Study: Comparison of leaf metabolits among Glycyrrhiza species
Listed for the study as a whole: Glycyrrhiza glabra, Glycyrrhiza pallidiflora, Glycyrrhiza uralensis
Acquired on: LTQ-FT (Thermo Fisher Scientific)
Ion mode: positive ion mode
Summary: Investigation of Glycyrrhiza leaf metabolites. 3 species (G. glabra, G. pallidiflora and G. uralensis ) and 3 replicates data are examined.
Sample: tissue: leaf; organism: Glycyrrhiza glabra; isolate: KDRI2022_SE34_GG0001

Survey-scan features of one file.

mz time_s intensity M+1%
609.272 978 3.7e4 48
207.113 980 3.2e4 -
609.256 983 5.0e4 -
380.032 983 4.0e4 -
811.419 985 4.5e4 -
538.156 985 3.6e4 18
485.213 985 3.4e4 24
309.998 986 3.8e4 13
504.208 986 2.6e4 30
235.181 993 6.4e4 -
342.116 1002 7.4e4 14
361.111 1002 2.8e4 -
235.181 1006 7.8e4 -
380.032 1006 4.6e4 -
377.042 1008 3.0e4 -
867.215 1011 3.7e4 46
380.032 1019 4.4e4 -
235.181 1027 6.4e4 -
380.032 1037 4.1e4 26
235.181 1039 7.8e4 -
235.181 1047 7.0e4 -
377.042 1048 3.0e4 -
380.032 1055 3.8e4 25
376.038 1057 1.3e5 18
436.175 1064 2.5e4 -
377.042 1067 3.0e4 -
380.032 1069 4.7e4 25
235.181 1074 7.1e4 -
395.059 1076 3.9e4 -
309.998 1080 4.1e4 -
315.105 1080 3.9e4 16
235.181 1082 8.1e4 -
617.127 1083 8.0e4 26
595.121 1083 4.4e4 47
380.032 1083 4.4e4 -
436.175 1086 3.7e4 -
436.175 1092 5.2e4 22
377.042 1092 3.1e4 -
585.171 1093 3.3e4 16
523.200 1095 6.4e4 -
273.095 1096 1.1e5 10
273.089 1096 2.8e4 -
501.218 1096 2.4e4 -
377.041 1099 3.0e4 -
751.191 1099 2.5e4 31
309.998 1100 4.4e4 -
591.124 1100 2.5e4 16
308.001 1105 4.7e4 12
810.875 1105 2.4e4 -
332.134 1119 2.9e4 -
377.042 1119 2.8e4 -
436.175 1120 3.8e4 26
235.181 1122 7.5e4 -
309.999 1132 3.4e4 -
235.181 1133 8.5e4 -
395.059 1136 7.9e4 -
390.103 1136 3.7e4 -
373.077 1136 3.0e4 16
899.204 1142 4.0e4 47
380.032 1143 4.7e4 -
235.181 1145 8.5e4 -
380.032 1149 4.5e4 -
595.145 1156 9.5e4 55
617.127 1156 2.4e4 -
307.081 1158 1.1e5 -
379.064 1160 2.7e4 21
700.245 1160 2.5e4 -
767.202 1160 2.5e4 28
1123.679 1162 7.5e4 -
380.032 1162 4.9e4 -
325.090 1162 4.9e4 -
705.201 1162 3.1e4 27
627.181 1162 2.7e4 -
622.235 1164 1.2e5 24
473.131 1164 8.3e4 32
624.181 1164 6.8e4 70
322.081 1164 5.8e4 27
303.101 1164 4.9e4 20
689.161 1164 3.8e4 35
303.105 1164 3.2e4 -
775.233 1164 3.1e4 69
605.208 1164 2.8e4 -
235.181 1172 9.0e4 17
1124.683 1172 5.7e4 -
376.035 1172 2.8e4 18
308.001 1173 4.9e4 12
347.123 1173 2.5e4 -
235.181 1174 8.9e4 18
671.274 1174 2.5e4 -
347.131 1176 1.3e5 17
810.373 1176 2.7e4 48
342.176 1177 8.9e4 -
309.998 1177 4.0e4 -
730.256 1179 2.6e4 27
379.039 1179 2.4e4 -
235.181 1180 8.4e4 7
380.032 1190 3.9e4 -
309.999 1190 3.2e4 -
899.204 1194 1.0e5 52
235.181 1198 7.5e4 -
